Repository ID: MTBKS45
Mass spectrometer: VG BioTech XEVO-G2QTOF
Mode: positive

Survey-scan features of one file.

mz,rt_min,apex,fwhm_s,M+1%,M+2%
440.041,3.36,1.1e3,2,-,-
664.110,3.36,7.9e2,3,68,22
425.085,3.36,2.6e3,3,-,-
175.040,3.37,1.9e3,3,-,-
432.187,3.37,1.2e3,3,23,-
387.127,3.37,8.9e2,3,18,-
207.066,3.37,3.5e4,3,16,-
225.077,3.37,1.4e4,3,15,-
224.069,3.37,1.4e3,3,-,-
608.154,3.37,7.0e2,2,49,-
386.121,3.38,1.2e3,3,-,-
538.188,3.40,1.5e3,1,24,-
538.192,3.41,1.3e3,3,-,-
194.067,3.43,8.0e2,2,-,-
207.139,3.43,1.3e3,2,17,-
186.956,3.44,7.0e2,1,-,-
193.126,3.44,1.7e3,2,13,-
209.154,3.45,1.2e3,2,11,-
611.161,3.45,6.9e3,3,34,10
449.107,3.45,1.3e3,3,31,-
425.086,3.47,8.5e2,1,-,-
425.082,3.47,6.9e2,2,-,-
404.154,3.48,9.4e2,2,-,-
237.071,3.49,5.0e3,3,-,-
238.072,3.50,7.0e2,2,-,-
160.076,3.50,3.9e3,2,13,-
399.123,3.50,3.7e3,3,-,-
400.125,3.51,9.0e2,3,-,-
354.119,3.53,1.3e3,2,27,-
233.086,3.54,1.3e3,2,-,-
191.144,3.55,7.9e2,3,-,-
225.149,3.55,9.2e2,2,-,-
757.219,3.55,3.8e3,3,38,12
207.139,3.55,6.5e3,3,16,-
209.154,3.55,1.4e3,3,14,-
387.202,3.55,7.6e2,1,-,-
425.156,3.56,1.0e3,2,-,-
432.261,3.56,1.0e3,2,-,-
354.118,3.64,2.8e3,2,-,-
207.066,3.65,3.3e3,3,-,-
160.076,3.65,2.0e3,2,12,-
353.170,3.65,1.1e3,3,-,-
209.154,3.67,1.4e3,3,-,-
235.181,3.68,4.9e4,3,-,-
434.115,3.68,8.6e2,2,-,-
236.184,3.68,9.1e3,3,12,1
595.166,3.69,1.4e4,3,33,9
433.113,3.69,3.9e3,3,-,-
172.097,3.70,3.3e3,2,12,-
218.103,3.71,9.4e2,2,-,-
449.109,3.71,1.7e3,2,-,-
111.020,3.72,7.0e2,6,-,-
625.178,3.74,1.5e3,3,-,-
443.293,3.75,7.7e2,1,-,-
741.225,3.76,9.9e2,2,-,-
443.297,3.76,1.1e3,2,-,-
231.051,3.77,6.8e2,1,-,-
361.090,3.77,8.3e2,2,13,-
340.159,3.79,7.2e2,1,-,-
235.180,3.82,6.8e2,1,-,-
207.139,3.85,1.5e3,2,-,-
111.020,3.85,9.1e2,6,-,-
799.345,3.85,8.0e2,1,-,-
110.020,3.87,6.9e2,1,-,-
741.228,3.90,7.0e2,2,-,-
580.173,3.96,4.3e3,2,-,-
433.111,3.97,1.1e4,3,27,8
579.170,3.97,1.3e4,3,-,-
581.177,3.97,1.3e3,2,-,-
237.067,3.99,1.2e3,1,-,-
207.138,4.00,4.2e3,3,-,-
225.149,4.00,2.3e3,3,12,-
165.127,4.00,1.5e3,2,20,-
237.069,4.01,2.5e3,3,-,-
189.128,4.01,7.6e2,3,-,-
130.065,4.01,7.7e2,2,-,-
160.076,4.01,1.8e3,3,-,-
399.121,4.01,1.2e3,2,23,-
111.020,4.14,8.2e2,10,-,-
186.956,4.15,9.4e2,9,-,-
158.961,4.18,2.2e3,42,-,-
110.020,4.19,8.7e2,5,-,-
325.058,4.24,7.3e2,1,-,-
1076.169,4.24,7.0e2,2,-,-
183.194,4.24,6.3e3,3,8,-
341.086,4.24,2.8e3,3,20,-
358.113,4.24,1.0e3,3,23,-
176.045,4.24,9.1e2,2,-,-
719.122,4.24,7.6e2,1,-,-
207.066,4.25,7.7e4,3,15,2
340.080,4.25,5.4e3,4,-,-
1075.166,4.25,1.4e3,2,-,-
681.167,4.25,6.7e2,3,-,-
182.191,4.25,3.9e4,3,-,-
225.077,4.25,5.2e3,3,13,2
175.039,4.25,5.0e3,3,15,-
323.077,4.25,2.7e3,2,-,-
517.135,4.25,1.5e3,3,-,-
735.087,4.25,9.8e2,2,-,-
383.113,4.25,8.1e2,3,27,-
649.127,4.26,7.4e2,2,25,-
647.126,4.26,7.2e3,7,-,-
679.147,4.26,1.1e3,2,-,-
698.192,4.26,8.9e2,3,33,-
698.205,4.26,7.0e2,2,-,-
1075.155,4.27,7.6e2,1,-,-
331.119,4.27,8.0e2,2,-,-
648.129,4.28,2.3e3,4,-,-
239.092,4.28,1.2e3,2,-,-
469.182,4.29,1.5e3,3,36,-
335.164,4.30,9.7e2,1,-,-
383.113,4.30,8.1e2,3,-,-
325.056,4.31,1.5e3,6,-,-
209.072,4.31,9.6e2,2,-,-
353.171,4.32,7.6e2,2,17,-
331.119,4.32,6.9e2,2,-,-
380.046,4.32,6.6e2,1,-,-
435.025,4.32,9.4e2,4,-,-
379.043,4.32,3.7e3,3,-,-
358.114,4.32,3.6e3,3,-,-
386.146,4.33,9.3e2,3,-,-
339.073,4.33,8.5e2,3,-,-
735.080,4.33,8.4e2,1,-,-
648.129,4.34,1.8e3,5,-,-
110.020,4.36,7.5e2,2,-,-
110.022,4.40,6.9e2,1,-,-
217.109,4.42,8.0e2,1,-,-
178.036,4.42,1.4e3,3,12,11
114.037,4.42,9.6e2,2,-,-
217.107,4.42,9.9e2,3,-,-
186.957,4.44,8.2e2,5,-,-
110.020,4.44,7.1e2,2,-,-
335.060,4.46,1.1e3,2,-,-
207.138,4.46,9.4e2,3,-,-
191.143,4.47,1.1e3,3,-,-
647.128,4.48,1.5e3,1,-,-
237.113,4.49,1.2e3,1,-,-
186.957,4.54,9.0e2,9,-,-
237.113,4.62,1.0e3,2,-,-
209.157,4.62,7.7e2,1,-,-
133.101,4.63,6.7e2,1,15,-
209.154,4.63,6.8e2,1,-,-
191.144,4.63,1.1e3,2,12,-
575.176,4.67,5.9e3,3,-,-
207.067,4.67,1.2e3,1,-,-
465.097,4.68,2.0e3,2,27,9
576.180,4.69,2.1e3,2,-,-
222.100,4.69,7.1e2,2,-,-
207.066,4.70,1.2e3,3,-,-
186.957,4.70,9.1e2,10,-,-
575.177,4.76,1.2e3,1,-,-
130.967,4.78,7.0e2,6,-,-
110.020,4.89,1.2e3,3,-,-
207.066,4.93,2.0e3,3,-,-
369.119,4.94,6.8e3,3,24,4
351.108,4.94,1.0e3,2,23,-
793.331,4.94,7.8e2,3,-,-
186.957,4.96,1.0e3,9,-,-
202.126,4.96,9.9e2,2,-,-
209.154,4.96,7.5e2,1,24,-
191.144,5.03,1.3e3,3,16,-
439.196,5.04,7.2e2,1,-,-
457.206,5.04,7.0e2,2,-,-
110.021,5.05,8.8e2,2,-,-
619.278,5.11,1.5e3,1,19,-
635.270,5.11,6.8e2,2,45,-
575.176,5.30,7.5e2,2,31,-
369.117,5.30,6.8e2,1,-,-
236.115,5.31,2.0e3,3,-,-
398.167,5.31,7.6e2,2,-,-
207.066,5.31,1.5e3,2,11,-
207.067,5.34,6.9e2,1,-,-
112.018,5.35,8.1e2,1,-,-
575.175,5.39,7.4e2,1,-,-
161.097,5.45,7.3e2,1,10,-
161.095,5.45,6.9e2,1,-,-
191.143,5.46,1.0e3,1,-,-
581.160,5.48,7.1e2,1,20,-
543.209,5.48,2.5e3,3,29,-
525.198,5.48,2.2e3,3,-,-
191.144,5.48,2.3e3,2,-,-
186.957,5.65,1.2e3,5,10,-
186.957,5.83,1.3e3,18,-,-
130.966,6.02,6.7e2,5,-,-
186.957,6.06,1.5e3,9,-,-
130.967,6.20,8.4e2,3,-,-
226.182,6.28,7.1e2,1,-,-
130.966,6.61,8.7e2,1,-,-
112.018,6.97,1.1e3,13,-,-
158.962,7.05,3.1e3,230,-,-
186.957,7.07,1.4e3,60,-,-
228.198,7.08,7.5e2,5,-,-
214.090,7.33,1.7e3,4,-,-
258.280,7.44,6.8e2,3,-,-
130.967,7.71,7.8e2,2,-,-
272.258,7.81,6.7e2,1,-,-
182.984,8.07,7.4e2,1,-,-
182.984,8.22,7.1e2,5,-,-
111.520,8.40,6.7e2,1,10,-
184.986,8.45,7.4e2,2,-,-
219.175,8.64,1.4e3,5,-,-
184.986,8.73,8.6e2,2,13,-
110.020,8.74,2.2e3,101,-,-
184.986,8.78,8.0e2,8,-,-
158.962,8.85,1.8e3,37,-,-
184.984,8.90,6.8e2,1,-,-
111.521,8.97,7.1e2,5,-,-
354.285,8.99,9.3e2,5,22,-
186.957,9.04,9.2e2,5,-,-
184.986,9.28,9.6e2,24,-,-
184.986,9.33,9.2e2,5,-,-
186.955,9.35,7.4e2,2,-,-
200.201,9.43,2.2e3,5,-,-
186.956,9.48,6.9e2,3,-,-
111.521,9.64,9.2e2,3,-,-
111.522,9.69,8.3e2,1,-,-
204.138,9.79,1.2e3,4,-,-
113.017,9.92,7.2e2,1,-,-
184.986,9.98,1.0e3,2,-,-
113.017,10.05,7.1e2,3,-,-
158.962,10.06,8.8e2,11,-,-
111.521,10.11,1.0e3,2,-,-
111.522,10.13,6.7e2,2,-,-
111.521,10.16,1.2e3,1,-,-
113.016,10.18,7.3e2,2,-,-
223.988,10.25,7.9e2,4,-,-
223.987,10.29,8.0e2,2,-,-
139.988,10.32,9.1e2,5,-,-
223.989,10.33,8.2e2,4,-,-
279.160,10.42,9.4e2,3,-,-
149.023,10.42,3.9e3,3,14,-
186.981,10.45,7.3e2,3,-,-
223.985,10.46,6.7e2,1,-,-
111.521,10.51,1.2e3,13,-,-
186.981,10.53,6.8e2,1,16,21
195.994,10.55,7.8e2,7,19,-
223.989,10.59,1.5e3,17,-,-
184.986,10.61,1.5e3,16,-,-
113.016,10.63,8.0e2,2,-,-
112.519,10.64,7.1e2,3,-,-
186.982,10.65,7.8e2,8,-,-
111.020,10.65,8.2e3,71,-,-
113.017,10.66,7.6e2,3,-,-
112.018,10.67,3.6e3,52,-,-
112.519,10.68,6.7e2,3,-,-
182.962,10.70,1.3e3,16,14,-
111.521,10.85,7.2e2,1,-,-
639.282,10.89,1.4e3,2,33,-
570.596,10.90,8.3e2,2,-,-
199.171,10.91,1.9e3,2,20,-
111.117,10.91,1.3e3,2,-,-
403.231,10.92,1.2e3,1,-,-
598.628,10.92,1.8e3,2,57,-
171.150,10.92,9.9e2,1,-,-
607.255,10.94,1.6e3,2,44,9
391.280,10.95,7.2e2,2,-,-
149.023,10.96,2.1e3,9,-,-
338.342,10.96,9.8e2,4,-,-
626.660,10.96,1.4e3,2,61,-
279.091,10.96,7.6e2,3,-,-
228.233,10.96,7.5e2,2,-,-
354.284,10.97,9.1e2,2,-,-
279.094,10.97,9.9e2,7,-,-
338.341,10.98,7.6e2,1,33,-
249.207,10.98,6.8e2,4,-,-
526.438,10.98,6.7e2,1,-,-
570.452,10.98,1.1e3,1,-,-
245.228,10.98,1.9e3,1,22,-
280.265,10.99,1.5e4,1,24,3
195.137,10.99,7.8e2,1,-,-
354.287,10.99,7.6e2,1,-,-
263.238,10.99,6.0e3,1,24,-
212.166,10.99,9.4e2,2,-,-
614.475,10.99,9.2e2,1,-,-
391.281,11.00,7.6e2,1,-,-
170.096,11.00,1.0e3,9,-,-
556.443,11.00,8.1e2,2,29,-
196.064,11.00,1.2e3,6,-,-
512.417,11.00,9.4e2,2,-,-
181.123,11.00,7.9e2,2,-,-
391.286,11.00,6.9e2,4,-,-
424.369,11.01,7.2e2,0,-,-
468.388,11.01,1.4e3,1,30,-
746.562,11.01,1.1e3,4,39,-
407.338,11.01,8.8e2,2,-,-
338.342,11.02,7.4e2,2,-,-
363.311,11.02,1.5e3,2,-,-
319.285,11.02,1.4e3,1,16,-
424.363,11.02,1.0e3,1,-,-
702.536,11.03,1.6e3,4,-,-
421.353,11.03,8.3e2,2,28,-
703.538,11.03,8.6e2,2,-,-
171.149,11.03,1.3e3,9,10,-
144.982,11.04,1.5e3,13,-,-
354.286,11.04,9.8e2,2,36,-
571.460,11.04,7.2e2,3,-,-
614.484,11.04,2.5e3,6,-,-
658.510,11.04,2.2e3,6,-,-
174.128,11.04,7.9e2,3,-,-
101.071,11.04,1.6e3,5,-,-
352.321,11.04,1.2e3,3,-,-
146.980,11.05,8.6e2,3,-,-
452.389,11.05,7.4e2,1,-,-
599.410,11.05,9.5e2,2,40,-
659.513,11.05,8.8e2,3,32,-
181.123,11.05,8.4e2,2,23,-
615.493,11.06,9.3e2,1,-,-
571.456,11.06,9.0e2,1,-,-
146.981,11.06,7.3e2,6,-,-
526.431,11.06,3.7e3,7,33,-
571.463,11.06,1.2e3,3,30,-
482.404,11.06,2.8e3,6,-,-
615.485,11.06,9.6e2,4,27,-
570.457,11.07,3.2e3,7,-,-
615.403,11.07,7.3e2,1,-,-
483.409,11.07,1.1e3,4,21,-
219.176,11.07,9.4e2,2,-,-
394.352,11.07,6.7e2,4,27,-
421.353,11.07,1.2e3,4,-,-
439.384,11.07,6.8e2,4,-,-
333.300,11.08,9.6e2,4,-,-
443.331,11.08,1.0e3,1,-,-
377.326,11.08,1.9e3,4,26,-
659.518,11.09,8.1e2,3,-,-
438.379,11.09,1.8e3,8,-,-
793.244,11.09,7.2e3,2,50,17
279.097,11.10,6.7e2,1,-,-
615.486,11.11,9.1e2,2,-,-
459.309,11.11,7.1e2,3,-,-
635.416,11.11,8.3e2,3,41,-
503.335,11.13,1.1e3,9,-,-
591.385,11.13,1.2e3,2,-,-
487.361,11.13,8.9e2,3,-,-
547.359,11.14,1.1e3,2,-,-
415.280,11.14,1.1e3,2,-,-
547.368,11.14,9.4e2,2,-,-
333.301,11.14,7.1e2,1,-,-
459.307,11.15,1.1e3,3,27,-
399.309,11.15,1.0e3,6,-,-
635.421,11.15,7.4e2,1,-,-
443.334,11.16,1.5e3,6,-,-
146.981,11.16,6.9e2,2,-,-
377.325,11.16,8.6e2,1,36,-
570.453,11.17,9.9e2,1,29,-
614.484,11.17,7.8e2,5,-,-
279.091,11.18,6.9e2,1,-,-
635.408,11.18,7.6e2,1,33,-
660.225,11.18,6.7e2,1,41,-
438.375,11.19,7.0e2,2,-,-
1279.498,11.19,6.8e2,1,-,-
621.271,11.19,1.6e4,2,43,12
1241.533,11.19,2.2e3,1,63,-
591.388,11.19,8.8e2,8,47,-
659.227,11.19,1.5e3,3,-,-
256.265,11.19,2.3e3,2,13,-
415.282,11.21,8.1e2,10,-,-
620.264,11.21,2.3e3,5,-,-
547.360,11.21,9.8e2,6,36,14
270.280,11.22,2.9e3,3,24,3
282.280,11.23,2.2e4,2,25,-
279.094,11.25,1.1e3,8,-,-
415.287,11.25,8.2e2,2,-,-
271.189,11.25,7.4e2,3,-,-
593.278,11.27,7.3e2,2,-,-
593.270,11.27,1.0e3,0,-,-
375.219,11.27,6.7e2,2,-,-
536.166,11.27,1.5e3,3,36,18
558.097,11.28,9.5e2,3,-,-
558.091,11.28,7.7e2,1,-,-
635.412,11.28,7.4e2,1,-,-
375.214,11.28,6.8e2,2,-,-
557.095,11.28,2.3e3,3,-,-
503.332,11.28,9.3e2,1,-,-
559.093,11.29,8.7e2,3,-,-
271.189,11.29,1.0e3,8,-,-
503.333,11.30,7.2e2,4,-,-
547.367,11.32,6.6e2,1,47,-
375.218,11.33,9.3e2,3,-,-
371.256,11.34,6.9e2,2,-,-
289.141,11.36,6.7e2,1,-,-
415.281,11.36,9.4e2,2,20,-
415.282,11.38,7.7e2,3,-,-
635.414,11.38,7.7e2,2,-,-
422.303,11.38,4.9e3,1,-,-
287.163,11.38,1.1e3,12,-,-
406.330,11.39,8.7e2,2,-,-
338.342,11.40,2.5e3,3,-,-
384.347,11.40,9.4e2,2,-,-
423.307,11.40,1.6e3,3,-,-
339.343,11.40,9.0e2,2,-,-
422.303,11.41,5.4e3,4,-,-
375.215,11.41,9.8e2,4,-,-
273.169,11.42,7.9e2,5,-,-
229.142,11.42,6.9e2,2,-,-
245.116,11.43,8.5e2,11,-,-
233.081,11.43,6.7e2,1,-,-
271.189,11.44,9.4e2,7,-,-
101.072,11.47,7.6e2,2,-,-
375.215,11.48,8.3e2,3,20,-
423.306,11.50,8.6e2,2,-,-
